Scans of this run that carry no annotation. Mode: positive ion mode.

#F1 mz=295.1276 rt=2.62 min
M/Z | 107.046 | 115.075 | 133.049 | 137.057 | 139.052 | 145.029 | 151.079 | 157.082 | 159.112 | 207.072 | 221.131 | 250.138 | 277.113 | 293.147 | 295.125
intensity | 25 | 31 | 33 | 25 | 26 | 26 | 17 | 24 | 32 | 27 | 41 | 14 | 29 | 31 | 100

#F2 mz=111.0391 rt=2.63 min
M/Z | 74.972 | 82.053 | 88.002 | 89.977 | 91.032 | 95.997 | 96.130 | 97.030 | 98.941 | 100.036 | 106.034 | 111.038
intensity | 65 | 28 | 70 | 57 | 64 | 54 | 42 | 70 | 24 | 82 | 100 | 78

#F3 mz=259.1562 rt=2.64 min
M/Z | 112.079 | 129.060 | 136.950 | 138.827 | 139.113 | 146.066 | 161.099 | 181.130 | 199.106 | 201.122 | 219.034 | 225.185 | 240.157 | 243.117
intensity | 46 | 36 | 19 | 53 | 31 | 31 | 59 | 45 | 46 | 29 | 32 | 48 | 46 | 100

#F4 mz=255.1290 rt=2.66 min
M/Z | 81.072 | 83.017 | 109.098 | 134.099 | 163.152 | 195.099 | 195.122 | 196.102 | 219.097 | 221.176 | 237.141 | 239.123 | 239.155
intensity | 35 | 25 | 18 | 39 | 26 | 100 | 29 | 29 | 27 | 32 | 25 | 23 | 65

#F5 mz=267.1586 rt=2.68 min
M/Z | 127.071 | 137.167 | 141.090 | 157.087 | 208.101 | 221.149 | 231.126 | 233.187 | 241.082 | 249.146 | 251.114 | 267.155
intensity | 48 | 5 | 43 | 26 | 58 | 37 | 57 | 36 | 44 | 40 | 43 | 100

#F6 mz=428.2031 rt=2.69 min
M/Z | 104.110 | 139.146 | 140.065 | 154.122 | 156.043 | 171.062 | 184.074 | 185.136 | 201.128 | 265.837 | 286.050 | 355.150 | 374.671 | 392.084 | 410.179 | 425.900 | 426.212 | 428.202
intensity | 54 | 27 | 27 | 36 | 30 | 39 | 93 | 31 | 29 | 35 | 34 | 31 | 27 | 29 | 25 | 31 | 30 | 100

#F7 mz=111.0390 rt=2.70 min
M/Z | 88.022 | 88.051 | 90.646 | 97.028 | 98.511 | 100.302
intensity | 89 | 18 | 38 | 38 | 100 | 21

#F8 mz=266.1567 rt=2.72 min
M/Z | 93.069 | 123.043 | 139.111 | 157.090 | 161.094 | 167.104 | 175.099 | 185.114 | 189.122 | 213.109 | 213.780 | 225.946 | 231.010 | 231.124 | 232.124 | 232.180 | 233.123 | 249.125
intensity | 35 | 27 | 22 | 37 | 20 | 19 | 69 | 20 | 29 | 100 | 24 | 28 | 21 | 70 | 26 | 33 | 28 | 46

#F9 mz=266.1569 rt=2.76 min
M/Z | 102.092 | 159.080 | 161.094 | 164.039 | 188.074 | 188.955 | 189.051 | 189.089 | 199.072 | 203.081 | 205.086 | 213.083 | 213.108 | 216.074 | 219.100 | 231.161 | 249.112 | 251.032
intensity | 15 | 18 | 17 | 18 | 17 | 19 | 17 | 17 | 18 | 21 | 21 | 25 | 16 | 20 | 18 | 15 | 100 | 20

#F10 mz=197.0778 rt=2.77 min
M/Z | 99.052 | 108.044 | 109.065 | 121.067 | 131.976 | 136.077 | 163.040 | 179.062 | 179.084 | 197.075
intensity | 48 | 43 | 38 | 39 | 44 | 33 | 57 | 52 | 100 | 83

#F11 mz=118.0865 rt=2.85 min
M/Z | 91.053 | 118.085
intensity | 30 | 100

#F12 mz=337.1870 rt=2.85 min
M/Z | 86.095 | 101.060 | 111.117 | 120.078 | 133.086 | 139.113 | 155.123 | 157.055 | 169.197 | 179.107 | 182.999 | 239.114 | 247.063 | 275.897 | 280.160 | 335.109 | 335.158 | 337.187
intensity | 44 | 41 | 39 | 37 | 25 | 34 | 27 | 42 | 37 | 36 | 38 | 34 | 26 | 30 | 36 | 25 | 38 | 100

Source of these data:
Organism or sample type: Homo sapiens
Mass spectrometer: maXis
Material: skin swab, Foot
Clinical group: healthy
Time: week 0.5
Method: C18 positive ESI, maXis Q-TOF
Treatment: personal products before study
Project: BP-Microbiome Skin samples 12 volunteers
